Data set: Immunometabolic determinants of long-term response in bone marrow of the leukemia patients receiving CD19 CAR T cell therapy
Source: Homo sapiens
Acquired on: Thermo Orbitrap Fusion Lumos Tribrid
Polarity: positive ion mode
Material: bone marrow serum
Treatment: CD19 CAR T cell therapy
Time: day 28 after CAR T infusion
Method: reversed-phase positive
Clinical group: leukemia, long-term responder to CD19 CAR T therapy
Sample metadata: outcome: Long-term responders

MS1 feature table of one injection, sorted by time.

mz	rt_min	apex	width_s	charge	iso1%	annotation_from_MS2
548.300	10.30	7.0e6	4	-	-
802.595	10.30	6.2e6	52	1	51	C44H85NO9P+
288.634	10.31	1.9e7	6	-	-
482.324	10.31	9.9e6	6	1	26
111.520	10.32	2.2e7	2	-	-
112.019	10.34	1.6e7	2	-	-
480.308	10.35	1.5e7	3	1	26
100.510	10.36	1.7e7	7	-	-
575.256	10.36	9.7e6	3	1	54
678.478	10.36	5.5e6	3	1	42	C35H68NO11+
634.452	10.38	6.2e6	3	1	42	Nonoxynol-9, C33H60O10 [M+NH4]+
112.018	10.39	1.8e7	11	-	-
157.988	10.39	8.3e6	84	-	-
590.426	10.39	5.9e6	3	1	35
546.400	10.41	5.6e6	3	1	38
100.511	10.41	1.8e7	2	-	-
140.986	10.41	1.6e7	77	-	-
111.020	10.44	4.4e7	111	-	-
438.298	10.44	5.6e6	4	1	22	LPE O-16:1, C21H44NO6P [M+H]+
100.511	10.45	1.6e7	3	-	-
524.371	10.50	3.8e7	23	-	-	LPC 18:0, C26H54NO7P [M+H]+
112.019	10.52	1.5e7	2	-	-
116.962	10.53	7.5e6	3	-	-
525.374	10.54	1.1e7	20	-	-
221.117	10.55	7.7e6	3	-	-
331.712	10.55	6.1e6	2	-	-
190.999	10.55	5.9e6	3	-	-
221.616	10.55	5.8e6	3	2	39
100.011	10.58	5.7e7	79	-	-
116.962	10.58	7.1e6	4	-	-
100.511	10.60	1.5e7	2	-	-
111.519	10.63	2.3e7	46	-	-
335.152	10.70	6.6e6	3	-	-
269.100	10.71	5.0e7	3	1	17	2,4-Diethyl-thioxanthen-9-one, C17H16OS [M+H]+
100.510	10.80	1.3e7	2	-	-
570.457	10.80	5.5e6	5	1	31
526.431	10.81	5.5e6	6	1	37	C27H60NO8+
546.355	10.82	9.7e6	14	1	33	C26H54NNaO7P+
482.405	10.82	5.5e6	6	1	38	C25H56NO7+
637.305	10.83	1.9e7	3	1	34
682.363	10.83	5.5e6	3	1	39
100.510	10.92	1.5e7	10	-	-
144.957	10.92	8.5e6	65	-	-
362.165	10.92	5.8e6	3	-	-
361.167	10.92	5.7e6	3	-	-
112.018	10.97	1.6e7	6	-	-
100.510	10.97	1.4e7	5	-	-
116.962	10.97	5.9e6	24	-	-
269.226	10.99	1.0e7	3	1	25
235.132	11.00	1.4e7	3	-	-
235.632	11.00	1.2e7	3	2	34
359.744	11.00	1.1e7	2	-	-
190.999	11.00	9.6e6	3	-	-
359.244	11.00	7.9e6	2	-	-
496.340	11.03	2.2e7	18	1	26	LPC 16:0, C24H50NO7P [M+H]+
337.167	11.03	2.2e7	3	-	-
339.163	11.03	8.1e6	3	1	26
338.165	11.03	5.9e6	3	-	-
955.563	11.03	5.8e6	2	1	50
185.983	11.04	1.9e7	61	-	-
144.957	11.04	9.7e6	6	-	-
265.163	11.04	6.2e6	23	-	-
256.264	11.05	1.3e7	3	1	20
532.251	11.07	4.7e7	3	1	32
690.021	11.08	9.0e6	3	2	75
524.882	11.09	4.5e7	3	2	63
353.266	11.09	2.0e7	3	1	22
524.382	11.09	1.7e7	3	-	-
313.274	11.09	1.3e7	3	1	21	C19H37O3+
718.479	11.09	6.3e6	3	1	41
331.284	11.09	6.1e6	3	-	-
359.744	11.10	9.7e7	3	2	50
359.244	11.10	4.6e7	3	-	-
235.132	11.10	2.0e7	5	-	-
235.632	11.10	1.9e7	5	2	34
190.999	11.10	1.3e7	5	1	4
175.955	11.10	1.2e7	3	-	-
480.250	11.10	6.4e6	3	-	-
190.001	11.10	5.4e6	5	-	-
100.011	11.14	4.9e7	20	-	-
139.988	11.14	3.0e7	119	-	-
100.510	11.14	1.6e7	11	-	-
141.983	11.14	1.1e7	109	-	-
123.080	11.14	5.6e6	12	-	-	C8H11O+
524.371	11.15	5.5e6	17	1	37	LPC 18:0, C26H54NO7P [M+H]+
184.986	11.17	1.5e7	94	-	-
554.176	11.18	1.6e7	3	1	44
371.101	11.18	1.4e7	3	1	28
355.070	11.18	7.4e6	3	1	24
385.759	11.19	1.1e7	3	2	63
385.260	11.19	7.3e6	3	-	-
532.251	11.22	7.8e7	3	1	36
521.420	11.23	1.2e7	3	1	36
112.018	11.24	1.5e7	19	-	-
561.412	11.24	6.5e6	3	1	39
563.428	11.26	1.6e7	2	1	32
469.389	11.26	1.2e7	3	1	26	C28H53O5+
123.080	11.26	5.5e6	5	-	-	C8H11O+
186.981	11.27	6.1e6	87	-	-
100.510	11.34	1.1e7	4	-	-
124.087	11.35	1.9e7	2	-	-	C6H10N3+
563.428	11.37	3.1e7	3	1	35
100.510	11.37	9.7e6	7	-	-
140.986	11.38	8.9e6	14	-	-
144.957	11.38	5.8e6	12	-	-
455.334	11.43	1.3e7	3	1	23
563.428	11.44	2.0e7	4	1	35
318.191	11.44	5.5e6	26	1	19	C15H28NO6+
264.159	11.45	5.3e7	30	1	16	C15H22NO3+
550.629	11.45	1.5e7	3	1	41
380.209	11.45	7.6e6	5	1	20
100.510	11.50	7.1e6	4	-	-
141.983	11.52	7.4e6	11	-	-
122.096	11.55	6.1e6	28	-	-	C8H12N+
100.510	11.56	7.1e6	5	-	-
585.270	11.59	6.7e7	3	1	33
299.139	11.59	4.0e7	3	1	17	C17H19N2O3+
584.262	11.59	2.6e7	3	-	-
583.255	11.59	1.7e7	2	-	-
581.240	11.59	1.2e7	2	1	48
283.108	11.59	7.1e6	2	-	-	C16H15N2O3+
563.428	11.61	8.3e6	3	1	34
381.298	11.65	1.9e7	3	1	22
387.775	11.65	1.2e7	3	2	59
566.929	11.65	1.0e7	3	2	72
341.305	11.65	1.0e7	3	1	21
387.275	11.65	6.9e6	4	-	-
359.316	11.65	6.8e6	3	1	25	MG 18:0, C21H42O4 [M+H]+
568.428	11.66	6.4e6	4	1	36
628.195	11.68	2.3e7	2	1	52
124.087	11.70	1.0e7	6	-	-	C6H10N3+
144.982	11.72	1.3e7	78	-	-
122.096	11.72	6.6e6	6	-	-	C8H12N+
111.519	11.73	5.5e6	3	-	-
617.475	11.77	1.0e7	11	1	35
124.087	11.80	4.3e7	2	1	7	C6H10N3+
122.096	11.87	7.2e6	8	-	-	C8H12N+
146.980	11.88	6.1e6	62	1	5
100.011	11.95	6.4e6	12	-	-
111.020	11.99	8.2e6	6	-	-
122.096	11.99	7.5e6	6	-	-	C8H12N+
504.360	12.01	6.0e6	3	1	28
619.491	12.11	1.5e7	12	1	42	C36H68NaO6+
111.020	12.15	6.5e6	15	-	-
122.096	12.16	7.0e6	11	-	-	C8H12N+
324.326	12.20	5.8e6	3	1	25	C21H42NO+
663.454	12.21	9.5e7	8	1	47
708.511	12.21	9.0e7	8	1	47
607.391	12.21	7.7e6	7	1	39	C38H56O4P+
685.435	12.21	6.7e6	8	1	43
680.480	12.22	1.6e7	8	1	47
850.250	12.24	5.6e6	6	-	-
702.214	12.25	1.5e7	3	1	69
124.087	12.30	5.5e7	2	-	-	C6H10N3+
122.096	12.37	7.2e6	7	-	-	C8H12N+
338.342	12.39	2.6e7	4	1	21	C22H44NO+
122.096	12.39	7.1e6	20	-	-	C8H12N+
124.087	12.40	3.6e7	2	1	7	C6H10N3+
537.535	12.55	8.8e6	9	1	37
619.491	12.73	1.2e7	6	1	37
369.351	12.73	1.0e7	12	-	-	C27H45+
123.080	12.78	6.9e6	37	-	-	C8H11O+
122.096	12.87	5.4e6	10	-	-	C8H12N+
122.096	12.94	1.1e7	5	1	8	C8H12N+
247.167	12.94	1.1e7	8	-	-
124.076	12.96	9.8e6	2	-	-
194.118	12.96	6.1e6	3	-	-
100.957	12.98	1.6e7	5	-	-
118.967	12.98	1.0e7	3	-	-
144.982	12.98	1.0e7	13	-	-
139.988	12.99	8.9e8	5	1	4
184.986	12.99	5.0e8	5	1	5
140.996	12.99	1.4e8	4	1	4
143.981	12.99	4.8e7	4	-	-
291.890	12.99	4.1e7	5	-	-
188.979	12.99	3.0e7	4	-	-
165.991	12.99	2.8e7	5	1	7
335.910	12.99	1.9e7	6	-	-
142.984	12.99	1.4e7	5	-	-
332.916	12.99	1.3e7	5	-	-
131.533	12.99	1.3e7	2	-	-
145.980	12.99	1.2e7	3	-	-
209.013	12.99	1.2e7	6	-	-
295.882	12.99	9.6e6	5	-	-
158.986	12.99	7.8e6	7	-	-
414.819	12.99	7.8e6	5	-	-
309.901	12.99	7.6e6	3	-	-
664.675	12.99	7.4e6	5	-	-
127.968	12.99	7.4e6	5	-	-
111.020	13.00	5.7e8	6	-	-
100.510	13.00	2.9e8	3	1	1
143.959	13.00	1.2e8	4	1	4
101.509	13.00	3.9e7	6	-	-
161.970	13.00	3.5e7	4	-	-
125.972	13.00	2.1e7	4	-	-
112.520	13.00	2.0e7	6	-	-
163.965	13.00	1.4e7	3	-	-
441.816	13.00	8.1e6	5	-	-
147.952	13.00	7.1e6	4	-	-
132.531	13.00	6.9e6	5	-	-
190.978	13.00	6.5e6	5	-	-
100.011	13.01	5.6e8	5	1	3
112.018	13.01	2.3e8	3	-	-
293.886	13.01	1.2e8	6	-	-
292.888	13.01	1.1e8	6	-	-
116.962	13.01	9.9e7	7	1	3
115.964	13.01	5.6e7	5	1	3
333.914	13.01	5.3e7	7	-	-
294.883	13.01	5.0e7	6	-	-
311.896	13.01	3.7e7	6	-	-
116.972	13.01	3.6e7	4	-	-
113.017	13.01	3.4e7	6	-	-
140.991	13.01	3.1e7	3	-	-
100.967	13.01	2.7e7	7	-	-
162.967	13.01	2.4e7	7	-	-
310.898	13.01	2.2e7	5	-	-
108.517	13.01	1.1e7	4	-	-
101.010	13.01	1.1e7	6	-	-
413.821	13.01	9.7e6	7	-	-
138.980	13.01	8.3e6	4	-	-
666.671	13.01	7.9e6	5	1	67
112.518	13.01	7.6e6	6	-	-
312.894	13.01	7.6e6	7	-	-
296.881	13.01	7.3e6	5	-	-
562.750	13.01	7.1e6	6	-	-
442.814	13.01	6.1e6	5	-	-
117.980	13.01	6.0e6	4	-	-
516.744	13.01	5.9e6	5	-	-
178.287	13.01	5.8e6	3	-	-
252.858	13.01	5.7e6	6	-	-
140.986	13.02	2.1e8	8	1	6
185.983	13.02	2.1e8	8	1	5
111.520	13.02	1.7e8	2	-	-
334.912	13.02	1.6e8	6	-	-
144.957	13.02	1.5e8	7	1	3
157.988	13.02	6.1e7	9	1	5
111.522	13.02	4.6e7	2	-	-
207.018	13.02	2.7e7	6	-	-
166.989	13.02	1.9e7	8	-	-
156.991	13.02	1.8e7	7	1	8
208.015	13.02	1.6e7	7	-	-
167.986	13.02	9.7e6	6	-	-
665.674	13.02	8.2e6	6	-	-
412.824	13.02	7.6e6	5	-	-
134.972	13.02	5.6e6	6	-	-
415.817	13.02	5.5e6	7	1	45
100.510	13.03	2.4e8	5	-	-
100.513	13.03	3.8e7	7	-	-
141.993	13.03	3.5e7	9	-	-
112.018	13.03	1.9e8	5	1	0
111.519	13.03	1.7e8	6	-	-
100.011	13.04	4.4e8	2	1	0
264.159	13.06	7.5e7	7	1	17	C15H22NO3+
117.959	13.06	1.1e7	5	-	-
125.986	13.11	1.5e7	3	-	-
167.013	13.11	8.4e6	6	-	-
274.915	13.11	6.7e6	4	-	-
100.011	13.12	2.7e8	6	-	-
349.108	13.12	1.3e7	7	2	61
101.509	13.12	1.1e7	5	-	-
102.034	13.12	7.9e6	7	-	-
115.964	13.14	1.3e7	5	-	-
348.608	13.14	1.3e7	7	-	-
598.265	13.14	5.8e6	10	-	-
297.646	13.15	6.2e7	8	2	41
297.147	13.15	4.0e7	7	-	-
267.647	13.15	2.7e7	7	2	30
553.259	13.15	1.4e7	6	2	60
599.263	13.15	1.2e7	7	1	44
758.569	13.15	6.6e6	13	-	-	PC 34:2, C42H80NO8P [M+H]+
524.799	13.16	2.9e7	7	2	70
524.299	13.16	2.1e7	7	-	-
515.313	13.16	1.1e7	7	2	56
111.522	13.16	8.4e6	2	-	-
552.759	13.16	7.4e6	6	-	-
276.652	13.16	7.0e6	7	2	37
288.161	13.16	6.7e6	7	2	32
478.329	13.16	5.6e6	10	1	29	C24H49NO6P+
552.259	13.16	5.5e6	6	-	-
306.152	13.17	1.7e7	8	2	30
307.150	13.17	6.1e6	8	2	39
496.340	13.19	6.5e8	9	1	27	LPC 16:0, C24H50NO7P [M+H]+
112.019	13.19	2.3e7	2	-	-
991.671	13.19	1.7e7	7	1	60	C48H101N2O14P2+
772.465	13.19	6.7e6	6	1	41
518.322	13.21	2.1e7	8	1	28	LPC 16:0, C24H50NO7P [M+Na]+
223.989	13.21	6.4e6	19	-	-
165.983	13.24	6.8e6	18	-	-
112.018	13.34	7.3e6	2	-	-
522.355	13.35	4.3e7	12	1	29	LPC 18:1, C26H52NO7P [M+H]+
154.990	13.42	1.1e7	6	-	-
141.959	13.51	1.4e7	21	1	3
182.985	13.51	1.0e7	19	1	5
154.990	13.51	1.5e7	20	-	-
110.020	13.51	7.6e6	21	-	-
113.964	13.52	3.5e7	25	1	2
169.977	13.56	9.7e6	51	-	-
186.956	13.60	1.3e7	55	-	-
282.910	13.68	6.5e6	21	-	-
154.990	13.81	6.7e6	27	-	-
258.887	13.82	7.8e6	14	1	12
158.961	13.92	4.4e7	65	1	3
128.951	13.97	8.9e6	68	-	-
137.987	13.97	6.2e6	91	-	-
113.964	14.06	1.5e7	9	-	-
162.998	14.11	6.4e6	70	-	-
113.964	14.16	1.2e7	12	-	-
190.993	14.21	7.0e6	68	-	-
113.964	14.39	9.5e6	6	-	-
113.964	14.43	9.5e6	5	-	-
113.964	14.49	8.1e6	2	-	-
113.964	14.55	7.5e6	3	-	-
139.982	14.64	2.1e7	37	-	-
113.964	14.72	7.5e6	6	-	-
113.964	14.80	6.8e6	4	-	-
139.982	14.86	2.3e7	13	-	-
